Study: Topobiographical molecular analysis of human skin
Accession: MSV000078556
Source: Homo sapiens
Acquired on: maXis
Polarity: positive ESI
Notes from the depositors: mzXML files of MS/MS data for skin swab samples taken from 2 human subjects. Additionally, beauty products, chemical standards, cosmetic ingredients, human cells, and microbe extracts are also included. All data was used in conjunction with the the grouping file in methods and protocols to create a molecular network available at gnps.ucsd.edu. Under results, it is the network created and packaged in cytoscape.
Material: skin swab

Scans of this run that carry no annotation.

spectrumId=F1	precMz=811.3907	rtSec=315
# m/z  I
159.0836  77
197.1175  158
319.1946  88
323.1925  88
417.1227  77
417.1875  999
418.1942  231
419.1836  107
433.1235  81
629.7527  77

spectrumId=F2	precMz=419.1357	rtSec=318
# m/z  I
135.0795  61
164.0799  66
287.0991  59
303.0528  73
313.0356  95
360.0895  88
389.0919  208
417.1819  83
417.2575  88
419.1323  999

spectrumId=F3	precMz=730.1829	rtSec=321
# m/z  I
149.0586  289
215.0216  165
288.0228  136
337.1002  156
345.0695  124
416.0637  271
417.0742  153
434.0750  999
435.0815  118
730.1755  121

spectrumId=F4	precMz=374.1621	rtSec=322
# m/z  I
105.0341  237
106.0373  38
118.0478  31
149.0602  999
150.0630  187
151.0650  45
315.1204  32

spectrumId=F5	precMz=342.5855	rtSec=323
# m/z  I
105.0333  999
149.0603  552
150.0637  221
163.0763  271
220.9912  190
265.0180  262
267.0165  262
283.0276  244
340.1137  230
341.0826  267

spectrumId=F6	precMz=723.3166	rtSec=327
# m/z  I
91.0571  94
225.1619  124
299.0176  105
337.1038  999
338.1111  145
339.2445  131
375.1692  91
409.1961  265
410.2078  113
645.3101  120

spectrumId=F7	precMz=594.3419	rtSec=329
# m/z  I
135.1200  61
183.0982  51
237.2602  56
245.1555  54
311.1248  122
335.2133  83
337.1044  999
338.1072  157
349.2464  54
377.1909  71

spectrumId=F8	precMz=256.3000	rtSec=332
# m/z  I
117.0904  138
131.1127  95
149.1347  127
163.0778  99
177.1599  145
191.1741  124
200.2018  131
215.1334  99
219.2076  113
256.3003  999

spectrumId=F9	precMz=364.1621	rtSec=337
# m/z  I
101.0638  100
135.1154  87
151.1139  96
177.0871  87
222.9158  92
280.0117  87
320.2968  113
328.2592  96
353.2221  92
364.1573  999

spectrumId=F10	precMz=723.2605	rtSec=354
# m/z  I
109.0984  77
123.0826  87
182.1131  83
198.0396  73
292.1947  83
321.9354  77
381.1101  999
382.1108  293
383.1075  173
385.2650  220

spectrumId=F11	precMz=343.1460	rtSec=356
# m/z  I
105.0337  554
135.0438  41
163.0763  999
164.0767  114
176.1149  41
203.1732  37
245.2209  39
262.2474  46
341.2948  37
341.3525  169

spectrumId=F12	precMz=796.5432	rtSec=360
# m/z  I
93.0697  87
118.0790  108
135.0807  87
163.0730  96
309.1934  166
365.1382  133
393.2230  158
524.1647  92
779.5013  137
796.5435  999

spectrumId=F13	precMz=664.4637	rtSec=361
# m/z  I
147.0802  73
233.1908  91
265.1647  54
309.1910  61
365.1352  619
366.1410  207
367.1453  56
647.4393  311
648.4512  119
664.4613  999

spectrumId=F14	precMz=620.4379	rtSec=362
# m/z  I
91.0533  59
105.0376  56
118.0790  99
124.1193  56
177.1094  72
365.1353  81
578.1370  77
603.4164  124
604.4049  65
620.4335  999

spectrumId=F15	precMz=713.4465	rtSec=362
# m/z  I
365.1361  795
365.2805  72
366.1397  825
367.1408  999
368.1426  516
370.2983  97
409.0306  72
655.3663  72
709.4794  110
713.4427  323

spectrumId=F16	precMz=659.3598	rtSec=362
# m/z  I
149.0994  73
183.1143  60
265.1433  63
280.7207  60
317.2104  71
348.0843  60
362.1282  100
365.1352  999
366.1432  194
392.2104  63

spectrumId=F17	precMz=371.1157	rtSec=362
# m/z  I
105.0337  999
106.0380  103
163.0755  894
164.0781  148
253.0190  58
283.2642  69
309.0922  85
357.0376  60
369.1133  99
371.1157  527

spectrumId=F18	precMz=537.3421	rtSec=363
# m/z  I
105.0331  591
163.0739  264
197.0147  118
362.1262  281
363.1297  999
364.1257  405
370.0229  104
370.1172  108
505.1414  98
537.3406  598

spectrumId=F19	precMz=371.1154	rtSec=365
# m/z  I
105.0344  999
106.0395  106
163.0755  897
164.0770  261
191.1086  99
213.0185  138
295.0464  131
309.0967  226
368.4308  148
371.1143  830

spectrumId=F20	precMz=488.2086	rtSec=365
# m/z  I
105.0347  79
163.0758  85
177.0893  300
257.0656  113
275.0819  123
317.1328  999
336.0569  85
338.0427  307
367.0115  90
427.0991  108

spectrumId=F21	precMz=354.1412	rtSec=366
# m/z  I
104.9867  85
105.0340  457
109.0715  89
163.0743  375
167.1117  93
187.0389  123
213.1317  97
241.2025  97
293.1184  85
354.1398  999

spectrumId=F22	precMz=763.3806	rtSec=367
# m/z  I
105.0367  43
163.0787  44
221.0562  37
321.1443  72
365.1364  142
366.1414  63
421.2322  999
422.2372  185
423.2348  67
437.0865  73

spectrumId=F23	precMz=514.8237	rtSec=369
# m/z  I
133.0870  133
227.2011  999
228.2021  292
503.8273  367
504.3355  221
504.8236  139
506.3069  194
512.3430  476
512.8450  401
514.8200  717

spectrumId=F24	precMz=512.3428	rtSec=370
# m/z  I
125.0981  78
173.0764  121
227.2004  999
228.2055  98
503.8279  238
504.3283  170
506.3034  258
506.4330  85
510.3105  104
512.3395  486

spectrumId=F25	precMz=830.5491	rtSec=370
# m/z  I
97.1137  54
107.0769  49
225.2789  53
227.2001  999
228.2040  197
813.5204  105
814.5252  126
814.6290  49
815.5206  66
830.5461  952

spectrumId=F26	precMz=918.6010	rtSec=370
# m/z  I
227.1997  999
228.2004  184
247.9318  235
250.9125  209
321.9292  395
453.9492  193
565.9609  393
677.9780  894
789.9878  799
918.6005  698

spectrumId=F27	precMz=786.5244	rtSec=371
# m/z  I
149.1018  58
227.2006  986
228.2037  168
265.1499  54
349.2055  56
365.1391  65
665.6343  56
769.4938  174
770.4937  67
786.5219  999

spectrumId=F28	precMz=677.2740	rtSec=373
# m/z  I
227.2036  73
239.0826  57
273.1834  50
335.1248  63
335.1859  50
337.1022  55
365.1351  999
366.1414  279
367.1454  101
412.2817  50

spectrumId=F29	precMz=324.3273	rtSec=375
# m/z  I
111.0834  52
165.1665  54
207.1743  57
267.2688  92
275.1580  57
285.2773  134
286.2842  52
300.2085  49
303.2887  83
324.3253  999

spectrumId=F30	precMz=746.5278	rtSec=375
# m/z  I
205.0164  76
227.1999  999
228.2041  211
337.1983  79
727.4710  79
729.4984  205
730.5123  172
743.4526  98
744.4872  76
746.5258  768

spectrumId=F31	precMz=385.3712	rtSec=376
# m/z  I
324.3255  999
325.3290  172

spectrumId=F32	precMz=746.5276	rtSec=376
# m/z  I
133.0876  111
177.1107  99
227.2020  999
228.2020  201
399.2622  84
473.1507  87
650.7806  77
729.4972  229
730.5017  108
746.5253  921

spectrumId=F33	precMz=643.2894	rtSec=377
# m/z  I
227.2020  218
228.2071  150
301.1428  210
365.1360  999
366.1378  162
367.1026  162
627.4672  142
637.3745  129
637.4197  138
640.4250  113

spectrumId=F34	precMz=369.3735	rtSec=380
# m/z  I
101.0578  33
109.1026  33
116.0719  34
125.1336  33
175.0426  39
209.1076  39
293.8250  34
324.3265  999
325.3299  226
326.3322  48

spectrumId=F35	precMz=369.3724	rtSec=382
# m/z  I
107.0831  52
109.1017  59
136.9263  50
227.1285  79
268.7002  48
324.1914  50
324.3262  999
325.3278  157
326.3346  65
367.1437  94

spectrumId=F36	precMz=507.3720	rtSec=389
# m/z  I
408.3375  134
429.3141  727
430.3278  167
485.1635  167
498.8563  489
499.3549  351
500.3703  146
501.3346  326
505.8645  289
507.3665  999

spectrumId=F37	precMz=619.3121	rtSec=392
# m/z  I
142.9388  47
239.0876  27
265.1043  52
455.3308  28
499.3604  132
500.3654  76
539.3460  38
616.4916  28
617.4521  37
619.3082  999

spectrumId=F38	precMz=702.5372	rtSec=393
# m/z  I
117.0914  80
278.0948  91
355.0623  94
365.1383  142
485.0083  91
605.4191  120
685.5036  193
686.5073  178
700.5261  120
702.5341  999

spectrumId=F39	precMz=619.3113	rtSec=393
# m/z  I
239.0868  73
265.1036  40
321.2350  47
499.3584  103
500.3631  37
539.4146  43
540.4178  38
616.4896  32
617.4740  38
619.3085  999

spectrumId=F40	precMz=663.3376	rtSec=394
# m/z  I
142.9382  62
239.0866  88
283.1126  37
309.1271  41
365.1324  50
543.3853  265
544.3897  73
545.3938  61
659.5150  41
663.3364  999

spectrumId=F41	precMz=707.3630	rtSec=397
# m/z  I
365.1339  131
583.4377  131
587.4107  277
588.4130  219
606.4191  181
607.4138  131
627.4584  273
703.5383  146
704.5466  208
707.3617  999

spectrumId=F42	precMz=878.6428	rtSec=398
# m/z  I
151.1114  47
177.1153  93
320.1580  47
505.0737  47
778.5740  52
781.5312  327
782.5282  167
861.6145  78
863.6257  56
878.6393  999

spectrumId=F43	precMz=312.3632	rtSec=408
# m/z  I
105.0357  5
127.1097  5
149.0605  9
153.1714  6
157.1187  5
239.2376  7
247.2356  6
297.2413  11
310.1381  8
312.3633  999

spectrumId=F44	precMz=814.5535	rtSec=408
# m/z  I
255.2315  869
256.2346  178
283.2624  164
525.2943  78
797.5246  272
798.5286  169
805.0304  117
808.0140  92
808.5192  89
814.5515  999

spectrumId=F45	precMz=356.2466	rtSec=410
# m/z  I
95.0829  477
109.0964  522
117.0700  681
125.1314  454
163.0755  999
199.0230  522
325.1936  613
325.6921  477
341.1713  500
354.7033  522

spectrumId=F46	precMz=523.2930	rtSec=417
# m/z  I
147.1191  90
159.1003  107
203.1801  90
209.1541  93
256.2229  85
327.2035  270
443.3348  999
444.3394  382
445.3385  112
509.4024  253

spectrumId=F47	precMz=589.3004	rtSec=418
# m/z  I
142.9386  41
195.0592  39
282.1263  60
469.3452  67
509.3340  45
528.3490  36
546.3564  64
551.3617  60
569.3714  103
589.2985  999

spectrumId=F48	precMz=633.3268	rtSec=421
# m/z  I
142.9373  65
177.1118  79
239.0899  93
259.1623  100
513.3727  280
622.9287  134
625.4110  88
630.2394  110
631.2416  122
633.3240  999

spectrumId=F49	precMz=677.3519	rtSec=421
# m/z  I
141.1129  81
195.0628  81
218.0887  84
283.1124  122
311.2418  81
365.1442  81
557.4054  380
558.4030  229
577.4102  93
677.3533  999

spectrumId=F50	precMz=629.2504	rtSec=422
# m/z  I
133.0859  951
163.0754  951
177.1196  634
207.0810  609
239.0919  658
247.1299  609
321.7428  658
338.1044  609
513.3775  999
619.9172  634

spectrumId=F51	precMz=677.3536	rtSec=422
# m/z  I
107.0104  46
134.0888  40
197.1118  39
283.1140  40
557.3997  144
558.4062  43
559.4059  50
597.4573  50
675.4651  48
677.3504  999

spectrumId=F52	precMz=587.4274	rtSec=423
# m/z  I
102.0696  102
124.0794  87
133.0832  170
388.0436  90
529.5128  102
578.9023  271
579.4055  238
585.3984  90
585.4804  94
587.4255  999

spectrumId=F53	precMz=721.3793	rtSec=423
# m/z  I
221.1410  65
239.0875  65
311.2994  157
601.4252  243
602.4291  116
617.4133  51
620.4485  78
621.4430  55
673.4172  51
721.3762  999

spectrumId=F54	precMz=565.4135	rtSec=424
# m/z  I
132.0773  73
133.0870  195
177.1161  107
221.1361  87
333.1890  71
556.8975  325
557.4058  169
559.8973  85
562.5184  79
565.4106  999

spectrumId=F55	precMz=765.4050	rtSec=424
# m/z  I
133.0869  93
186.1208  76
208.1340  76
507.4086  118
645.4557  225
646.4594  207
663.4589  114
664.4624  83
665.4524  90
765.4040  999

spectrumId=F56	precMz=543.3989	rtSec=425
# m/z  I
133.0860  111
439.2473  118
494.8506  149
518.9988  122
534.8832  439
535.3821  398
537.3629  186
541.3222  145
541.3894  128
543.3986  999

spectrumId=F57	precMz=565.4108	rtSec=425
# m/z  I
99.0472  97
195.1044  93
435.3771  97
519.8362  93
532.3670  93
548.4786  97
556.8913  279
557.3931  123
559.4096  93
565.4097  999

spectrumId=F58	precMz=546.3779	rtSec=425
# m/z  I
133.0867  510
534.8792  358
535.3755  503
535.8918  482
536.3973  338
537.3604  489
543.3948  930
543.8981  999
544.3984  572
546.3791  896

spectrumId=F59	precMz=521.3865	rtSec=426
# m/z  I
245.1904  100
333.1901  85
414.7653  81
457.1763  135
512.8708  583
513.3734  346
513.8778  96
515.3470  145
515.8497  149
521.3847  999

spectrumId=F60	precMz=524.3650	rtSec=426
# m/z  I
133.0862  236
227.1626  193
512.8645  409
513.3759  566
515.3450  256
515.8568  177
521.3842  999
521.8837  909
522.3875  283
524.3644  778
